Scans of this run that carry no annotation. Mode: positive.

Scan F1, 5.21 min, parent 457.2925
m/z & Relative % \\
85.029 & 10 \\
109.101 & 3 \\
149.097 & 3 \\
200.201 & 3 \\
230.912 & 3 \\
253.097 & 2 \\
448.298 & 3 \\
457.292 & 100 \\

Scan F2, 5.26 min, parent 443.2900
m/z & Relative % \\
60.081 & 3 \\
85.029 & 36 \\
95.085 & 2 \\
153.101 & 5 \\
443.288 & 100 \\

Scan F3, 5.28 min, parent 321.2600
m/z & Relative % \\
81.070 & 6 \\
105.070 & 7 \\
107.086 & 7 \\
117.971 & 4 \\
121.100 & 5 \\
138.103 & 4 \\
147.117 & 5 \\
208.079 & 5 \\
225.163 & 5 \\
265.196 & 6 \\
321.258 & 100 \\

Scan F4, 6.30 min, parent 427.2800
m/z & Relative % \\
59.000 & 2 \\
115.037 & 16 \\
178.810 & 3 \\
182.907 & 3 \\
427.282 & 100 \\

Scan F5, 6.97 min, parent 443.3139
m/z & Relative % \\
95.086 & 4 \\
165.092 & 15 \\
365.175 & 4 \\
443.313 & 100 \\

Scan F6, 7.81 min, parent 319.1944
m/z & Relative % \\
56.965 & 14 \\
58.593 & 2 \\
59.138 & 2 \\
79.564 & 3 \\
92.688 & 3 \\
310.624 & 3 \\
319.194 & 100 \\

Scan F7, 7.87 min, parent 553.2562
m/z & Relative % \\
216.756 & 9 \\
256.188 & 10 \\
409.120 & 11 \\
520.057 & 9 \\
553.256 & 100 \\

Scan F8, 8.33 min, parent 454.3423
m/z & Relative % \\
56.037 & 2 \\
172.050 & 15 \\
305.282 & 12 \\
397.867 & 3 \\
454.343 & 100 \\

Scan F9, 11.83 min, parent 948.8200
m/z & Relative % \\
64.978 & 40 \\
69.994 & 5 \\
75.976 & 6 \\
90.977 & 33 \\
149.911 & 6 \\
158.964 & 13 \\
200.953 & 100 \\
226.952 & 13 \\
336.927 & 26 \\
404.915 & 12 \\
563.389 & 7 \\
649.680 & 6 \\

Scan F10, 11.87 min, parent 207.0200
m/z & Relative % \\
113.964 & 3 \\
115.964 & 100 \\
116.972 & 7 \\
133.975 & 46 \\
156.991 & 5 \\
165.991 & 6 \\
184.002 & 13 \\

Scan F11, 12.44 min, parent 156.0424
m/z & Relative % \\
53.940 & 8 \\
72.938 & 70 \\
73.938 & 4 \\
74.097 & 10 \\
90.948 & 41 \\
96.938 & 5 \\
102.948 & 2 \\
108.958 & 13 \\
113.964 & 100 \\
114.948 & 5 \\
114.966 & 5 \\
115.964 & 8 \\
126.956 & 8 \\
126.972 & 2 \\
130.063 & 8 \\
131.975 & 72 \\
132.959 & 12 \\
132.976 & 6 \\
133.950 & 4 \\
133.974 & 2 \\
144.966 & 8 \\
150.969 & 2 \\
151.961 & 4 \\
156.042 & 61 \\

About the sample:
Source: Mus musculus
Acquired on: Q Exactive
Extract: methanol-water (1:1)
Method: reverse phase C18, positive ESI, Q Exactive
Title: ABX 3D Mouse Plates 1-16
Keywords: 3DMouse
Accession: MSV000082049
